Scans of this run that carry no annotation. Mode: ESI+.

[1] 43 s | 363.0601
(85.0273 7)
(117.0523 5)
(127.0386 18)
(140.0031 7)
(145.0480 10)
(157.0147 5)
(158.9960 30)
(163.0599 10)
(173.0117 11)
(175.0247 6)
(177.0065 40)
(181.0715 7)
(185.0408 100)
(191.0260 19)
(195.0156 7)
(201.0066 22)
(203.0194 8)
(203.0518 88)
(209.0336 6)
(219.0171 27)
(237.0261 22)
(255.0374 6)

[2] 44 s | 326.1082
(85.0277 13)
(89.0222 9)
(97.0266 8)
(99.0064 16)
(109.0261 4)
(117.0524 6)
(127.0387 18)
(129.0522 17)
(145.0475 10)
(157.0478 47)
(158.0526 3)
(163.0603 3)
(164.9844 7)
(175.0592 100)
(176.0626 8)
(177.0083 3)
(182.9963 13)
(187.0217 3)
(201.0033 9)
(219.0174 3)
(291.0678 3)

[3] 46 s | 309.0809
(89.0226 16)
(99.0063 25)
(103.0379 11)
(127.0369 98)
(128.0378 6)
(129.0521 16)
(131.0702 6)
(157.0477 72)
(163.0386 6)
(164.9850 6)
(175.0590 100)
(176.0601 6)
(177.0656 6)
(182.9982 5)
(185.0403 19)
(198.9684 16)
(199.9728 7)
(212.9469 10)
(216.9771 22)
(219.0132 5)
(306.9856 10)

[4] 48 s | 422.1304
(81.0328 12)
(85.0261 8)
(97.0266 14)
(109.0278 100)
(110.0300 7)
(117.0529 23)
(127.0376 59)
(128.0402 6)
(145.0482 14)
(182.9983 16)
(215.0553 5)
(243.0512 10)

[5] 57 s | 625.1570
(393.9729 3)
(475.9956 3)
(477.9897 5)
(540.0066 12)
(558.0143 4)
(622.0292 100)
(623.0327 19)
(625.1597 4)

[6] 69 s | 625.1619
(393.9675 2)
(413.9776 2)
(455.9885 2)
(475.9933 3)
(477.9901 5)
(540.0055 13)
(558.0170 4)
(622.0295 100)
(623.0331 21)
(625.1592 3)

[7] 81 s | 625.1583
(393.9688 2)
(475.9925 3)
(477.9889 4)
(540.0062 11)
(558.0165 4)
(622.0290 100)
(623.0318 20)

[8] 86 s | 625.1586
(393.9689 3)
(455.9871 2)
(475.9940 3)
(477.9875 5)
(540.0037 11)
(558.0166 4)
(622.0290 100)
(623.0319 21)

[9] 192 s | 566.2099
(91.0524 8)
(211.0584 3)
(293.0987 100)
(294.1017 13)
(297.0964 9)
(298.0908 3)
(409.1156 5)

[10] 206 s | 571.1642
(91.0540 4)
(184.0749 3)
(391.0938 6)
(409.1089 11)
(410.1136 4)
(511.1397 3)
(539.0923 3)
(571.1628 100)

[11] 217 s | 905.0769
(152.0680 3)
(200.0359 4)
(216.0321 14)
(217.0389 74)
(218.0418 8)
(219.0390 4)
(236.0009 12)
(371.0743 2)
(373.0801 2)
(436.0385 3)
(453.0418 100)
(454.0439 24)
(455.0429 9)
(456.0455 2)

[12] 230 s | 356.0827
(91.0523 100)
(92.0554 6)
(110.9741 8)
(147.0083 23)
(162.9871 4)
(165.0203 66)
(166.0263 5)
(172.9749 11)
(183.0310 33)
(191.0361 9)
(201.0429 7)
(209.0471 22)
(217.0173 17)
(227.0552 5)
(235.0258 28)
(237.0395 5)
(253.0376 22)
(263.0240 26)
(271.0494 12)
(281.0323 39)
(282.0381 5)
(299.0438 15)

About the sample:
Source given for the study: food metagenome
MS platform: maXis
Study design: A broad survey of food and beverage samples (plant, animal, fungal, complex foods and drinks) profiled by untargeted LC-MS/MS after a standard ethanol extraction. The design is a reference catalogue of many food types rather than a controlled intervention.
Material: Hard_candy
Method: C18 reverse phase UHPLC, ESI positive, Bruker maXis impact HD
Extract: ethanol-water (19:1)
Setting: solid material, frozen
Food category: food_source_plant
Data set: GFOP - Food - Beverage - Data set 1
Repository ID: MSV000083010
